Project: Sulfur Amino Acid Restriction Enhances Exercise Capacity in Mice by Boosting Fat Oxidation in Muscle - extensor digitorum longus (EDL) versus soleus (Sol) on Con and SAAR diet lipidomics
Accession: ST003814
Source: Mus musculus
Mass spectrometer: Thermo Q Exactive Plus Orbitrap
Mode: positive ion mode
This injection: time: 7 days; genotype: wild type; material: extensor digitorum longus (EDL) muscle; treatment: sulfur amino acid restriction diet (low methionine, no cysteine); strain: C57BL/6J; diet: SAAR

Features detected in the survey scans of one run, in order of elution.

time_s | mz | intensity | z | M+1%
1117 | 922.730 | 3.6e5 | 1 | 72
1117 | 482.529 | 3.6e5 | - | -
1117 | 718.645 | 3.3e5 | - | -
1117 | 331.190 | 3.2e5 | - | -
1117 | 763.604 | 3.1e5 | - | -
1117 | 259.242 | 3.1e5 | - | -
1117 | 667.662 | 2.9e5 | - | -
1117 | 251.128 | 2.8e5 | - | -
1117 | 545.508 | 2.6e5 | - | -
1117 | 920.827 | 2.6e5 | 1 | 84
1117 | 809.742 | 2.5e5 | - | -
1117 | 507.347 | 2.4e5 | - | -
1119 | 815.691 | 2.0e6 | 1 | 31
1119 | 813.396 | 5.8e5 | - | -
1119 | 263.128 | 4.0e5 | - | -
1119 | 612.593 | 2.7e5 | - | -
1120 | 748.828 | 6.7e5 | 1 | 55
1120 | 838.691 | 6.5e5 | 1 | 61
1120 | 706.743 | 6.4e5 | - | -
1121 | 820.738 | 1.0e6 | 1 | 45
1121 | 611.457 | 1.0e6 | 1 | 45
1121 | 834.754 | 7.6e5 | 1 | 58
1121 | 802.694 | 7.5e5 | - | -
1121 | 702.649 | 5.4e5 | - | -
1121 | 801.764 | 2.3e5 | - | -
1123 | 846.754 | 1.8e6 | 1 | 53
1124 | 707.747 | 3.0e5 | - | -
1124 | 844.694 | 2.5e5 | - | -
1126 | 828.702 | 1.8e6 | 1 | 54
1126 | 864.708 | 1.7e6 | 1 | 59
1126 | 800.669 | 1.1e6 | 1 | 50
1126 | 550.592 | 7.9e5 | 1 | 39
1126 | 944.756 | 5.7e5 | 1 | 70
1126 | 633.655 | 4.6e5 | 1 | 52
1126 | 265.252 | 3.2e5 | - | -
1126 | 726.661 | 2.6e5 | - | -
1127 | 795.647 | 7.8e5 | 1 | 47
1127 | 720.760 | 6.9e5 | 1 | 55
1127 | 508.415 | 4.1e5 | - | -
1127 | 437.273 | 3.5e5 | - | -
1127 | 866.557 | 2.7e5 | - | -
1128 | 860.770 | 1.1e6 | 1 | 58
1128 | 919.601 | 7.4e5 | 1 | 43
1128 | 650.681 | 7.2e5 | 1 | 49
1128 | 752.677 | 6.8e5 | 1 | 64
1128 | 922.786 | 2.9e5 | - | -
1130 | 976.964 | 2.8e5 | 1 | 62
1131 | 418.259 | 1.9e6 | 1 | 28
1131 | 854.723 | 1.3e6 | 1 | 55
1131 | 567.514 | 1.2e6 | 1 | 40
1131 | 556.509 | 1.1e6 | 1 | 38
1131 | 916.797 | 1.1e6 | 1 | 57
1131 | 466.259 | 9.5e5 | - | -
1131 | 570.546 | 8.7e5 | 1 | 40
1131 | 592.509 | 6.9e5 | 1 | 44
1131 | 539.483 | 6.2e5 | 1 | 38
1131 | 584.541 | 5.0e5 | 1 | 51
1131 | 804.779 | 3.6e5 | 1 | 50
1131 | 626.588 | 3.5e5 | 1 | 57
1131 | 906.922 | 3.1e5 | 1 | 65
1131 | 638.587 | 2.8e5 | - | -
1131 | 612.572 | 2.5e5 | - | -
1133 | 478.317 | 1.4e6 | 1 | 32
1133 | 436.269 | 1.3e6 | - | -
1133 | 929.715 | 8.8e5 | 1 | 69
1133 | 797.688 | 8.2e5 | - | -
1133 | 784.677 | 6.7e5 | - | -
1133 | 251.164 | 4.1e5 | - | -
1134 | 778.692 | 2.0e6 | 1 | 51
1134 | 553.498 | 1.8e6 | 1 | 40
1134 | 821.663 | 1.4e6 | 1 | 58
1134 | 584.562 | 1.1e6 | 1 | 39
1134 | 570.525 | 6.3e5 | 1 | 49
1134 | 526.316 | 3.9e5 | 1 | 43
1134 | 874.932 | 3.8e5 | 1 | 52
1134 | 419.243 | 3.0e5 | - | -
1134 | 946.742 | 2.7e5 | - | -
1134 | 440.268 | 2.6e5 | - | -
1135 | 920.755 | 2.1e6 | 1 | 57
1135 | 886.786 | 1.5e6 | 1 | 67
1135 | 890.724 | 1.3e6 | 1 | 65
1135 | 484.269 | 9.4e5 | 1 | 32
1135 | 395.226 | 4.8e5 | - | -
1135 | 467.262 | 3.2e5 | - | -
1135 | 932.937 | 3.1e5 | - | -
1135 | 871.679 | 2.6e5 | - | -
1137 | 762.843 | 7.4e5 | 1 | 57
1137 | 418.222 | 5.2e5 | - | -
1137 | 798.692 | 4.4e5 | - | -
1137 | 402.208 | 2.7e5 | - | -
1137 | 604.509 | 2.6e5 | - | -
1138 | 866.780 | 7.1e5 | 1 | 52
1138 | 878.723 | 3.4e5 | 1 | 53
1140 | 822.754 | 9.7e5 | 1 | 57
1140 | 948.803 | 3.9e5 | 1 | 67
1140 | 771.647 | 3.1e5 | 1 | 53
1141 | 916.739 | 2.2e6 | 1 | 76
1141 | 946.771 | 1.7e6 | 1 | 64
1141 | 847.678 | 1.4e6 | 1 | 54
1141 | 836.771 | 1.2e6 | 1 | 56
1141 | 479.519 | 5.5e5 | 1 | 39
1141 | 496.545 | 5.4e5 | 1 | 48
1141 | 377.196 | 2.4e5 | - | -
1142 | 845.736 | 1.9e6 | 1 | 13
1142 | 912.802 | 1.6e6 | 1 | 66
1142 | 892.796 | 8.3e5 | 1 | 72
1142 | 550.556 | 7.4e5 | 1 | 33
1142 | 664.697 | 6.9e5 | 1 | 52
1142 | 533.529 | 4.8e5 | 1 | 43
1142 | 512.301 | 4.7e5 | - | -
1142 | 735.778 | 3.4e5 | - | -
1142 | 613.272 | 3.1e5 | - | -
1142 | 546.285 | 2.8e5 | - | -
1142 | 933.940 | 2.4e5 | - | -
1144 | 568.567 | 8.3e5 | 1 | 40
1144 | 635.525 | 7.9e5 | 1 | 52
1144 | 359.204 | 7.2e5 | - | -
1144 | 626.608 | 3.7e5 | - | -
1144 | 284.295 | 2.5e5 | - | -
1145 | 797.663 | 1.2e6 | 1 | 48
1145 | 493.534 | 9.3e5 | 1 | 33
1145 | 521.457 | 6.9e5 | 1 | 40
1145 | 940.739 | 4.9e5 | 1 | 70
1145 | 834.756 | 4.5e5 | 1 | 69
1145 | 647.670 | 4.2e5 | 1 | 48
1145 | 549.488 | 2.7e5 | - | -
1147 | 873.693 | 1.2e6 | 1 | 56
1147 | 510.561 | 7.7e5 | 1 | 30
1147 | 880.738 | 6.3e5 | 1 | 60
1147 | 864.766 | 4.9e5 | 1 | 74
1148 | 896.771 | 1.6e6 | 1 | 63
1148 | 754.692 | 5.8e5 | 1 | 61
1148 | 974.816 | 5.4e5 | 1 | 72
1148 | 897.694 | 3.6e5 | 1 | 80
1149 | 942.755 | 1.9e6 | 1 | 65
1149 | 938.817 | 1.8e6 | 1 | 59
1149 | 547.472 | 1.7e6 | 1 | 42
1149 | 966.754 | 8.3e5 | 1 | 80
1149 | 734.775 | 6.5e5 | - | -
1149 | 776.858 | 3.2e5 | - | -
1149 | 519.441 | 3.1e5 | - | -
1149 | 690.979 | 2.4e5 | - | -
1151 | 823.678 | 2.1e6 | 1 | 56
1151 | 669.510 | 1.4e6 | 1 | 47
1151 | 890.781 | 8.0e5 | 1 | 80
1151 | 748.791 | 6.6e5 | - | -
1151 | 861.774 | 6.0e5 | - | -
1151 | 918.812 | 5.8e5 | - | -
1151 | 817.978 | 4.2e5 | 1 | 56
1151 | 932.790 | 3.5e5 | - | -
1151 | 962.817 | 3.1e5 | - | -
1151 | 839.651 | 2.8e5 | - | -
1151 | 946.806 | 2.8e5 | - | -
1151 | 801.697 | 2.4e5 | - | -
1152 | 923.772 | 1.1e6 | 1 | 28
1152 | 661.685 | 4.5e5 | 1 | 54
1152 | 819.480 | 3.0e5 | - | -
1152 | 905.824 | 2.7e5 | - | -
1153 | 780.708 | 2.3e6 | 1 | 59
1153 | 644.561 | 7.8e5 | 1 | 41
1155 | 964.832 | 1.5e6 | 1 | 77
1155 | 976.833 | 1.4e6 | 1 | 73
1155 | 899.710 | 9.0e5 | 1 | 87
1155 | 972.823 | 7.6e5 | 1 | 57
1155 | 843.962 | 4.5e5 | 1 | 63
1155 | 520.348 | 2.7e5 | - | -
1155 | 790.876 | 2.6e5 | - | -
1156 | 948.785 | 1.6e6 | 1 | 50
1156 | 916.796 | 9.6e5 | 1 | 57
1156 | 992.770 | 7.9e5 | 1 | 59
1156 | 909.766 | 7.6e5 | 1 | 67
1156 | 922.786 | 7.1e5 | - | -
1156 | 749.794 | 4.0e5 | - | -
1156 | 923.707 | 3.5e5 | 1 | 60
1156 | 916.978 | 2.9e5 | 1 | 82
1158 | 863.692 | 1.2e6 | 1 | 65
1158 | 887.788 | 8.1e5 | - | -
1158 | 898.766 | 7.0e5 | - | -
1158 | 845.526 | 6.1e5 | 1 | 49
1158 | 827.712 | 5.9e5 | - | -
1158 | 958.804 | 4.3e5 | - | -
1158 | 598.577 | 4.0e5 | - | -
1158 | 964.811 | 3.4e5 | - | -
1158 | 988.834 | 3.0e5 | 1 | 74
1159 | 882.753 | 2.2e6 | 1 | 66
1159 | 828.715 | 5.3e5 | - | -
1159 | 767.677 | 3.6e5 | - | -
1160 | 573.488 | 2.0e6 | 1 | 40
1160 | 936.782 | 9.7e5 | - | -
1160 | 762.806 | 6.7e5 | - | -
1160 | 612.592 | 5.6e5 | - | -
1160 | 824.770 | 5.3e5 | 1 | 69
1160 | 538.592 | 2.9e5 | - | -
1160 | 707.747 | 2.7e5 | - | -
1162 | 838.786 | 9.8e5 | 1 | 65
1162 | 935.780 | 8.7e5 | - | -
1162 | 906.753 | 7.6e5 | 1 | 62
1162 | 924.784 | 6.5e5 | - | -
1162 | 984.823 | 2.5e5 | - | -
1163 | 871.577 | 7.0e5 | 1 | 54
